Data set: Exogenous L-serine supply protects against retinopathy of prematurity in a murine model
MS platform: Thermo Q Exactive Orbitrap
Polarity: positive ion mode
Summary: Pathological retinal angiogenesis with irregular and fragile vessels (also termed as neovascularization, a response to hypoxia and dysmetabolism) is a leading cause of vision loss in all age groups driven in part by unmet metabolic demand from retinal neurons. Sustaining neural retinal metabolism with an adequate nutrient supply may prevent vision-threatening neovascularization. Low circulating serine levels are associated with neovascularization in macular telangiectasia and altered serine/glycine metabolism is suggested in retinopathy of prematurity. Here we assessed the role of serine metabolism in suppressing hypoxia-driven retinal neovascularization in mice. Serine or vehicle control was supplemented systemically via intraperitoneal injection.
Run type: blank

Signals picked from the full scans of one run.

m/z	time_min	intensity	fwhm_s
72.9986	2.97	5.3e4	8
262.1428	2.97	5.2e4	11
69.0705	2.97	5.1e4	10
186.1847	2.97	4.8e4	14
294.2266	2.97	4.6e4	7
525.8712	2.97	4.4e4	8
200.2002	2.97	4.4e4	10
299.0608	2.97	4.2e4	12
288.2523	2.97	4.1e4	12
299.1997	2.97	4.0e4	9
105.0701	2.97	3.9e4	23
196.9365	2.97	3.7e4	7
335.2780	2.97	3.7e4	12
120.9929	2.97	3.7e4	8
72.0449	2.97	3.6e4	16
249.1840	2.97	3.6e4	12
218.9548	2.97	3.6e4	11
210.1845	2.97	3.5e4	6
106.0323	2.97	3.3e4	9
298.9300	2.97	3.3e4	8
307.2468	2.97	3.1e4	8
305.9133	2.97	3.0e4	9
219.1736	2.97	3.0e4	15
388.0179	2.97	2.9e4	12
331.1294	2.97	2.9e4	11
308.9059	2.97	2.8e4	7
195.1009	2.97	2.7e4	16
293.1735	2.97	2.6e4	15
161.1320	2.97	2.5e4	16
153.1269	2.97	2.5e4	10
69.9030	2.97	2.5e4	9
396.3308	2.97	2.3e4	10
408.8696	2.97	2.3e4	11
629.1347	2.97	2.1e4	10
247.2259	2.97	1.8e4	8
93.0406	2.97	1.7e4	435
326.1952	2.99	5.3e4	7
209.1529	2.99	5.2e4	10
193.1581	2.99	5.2e4	12
219.1372	2.99	5.2e4	12
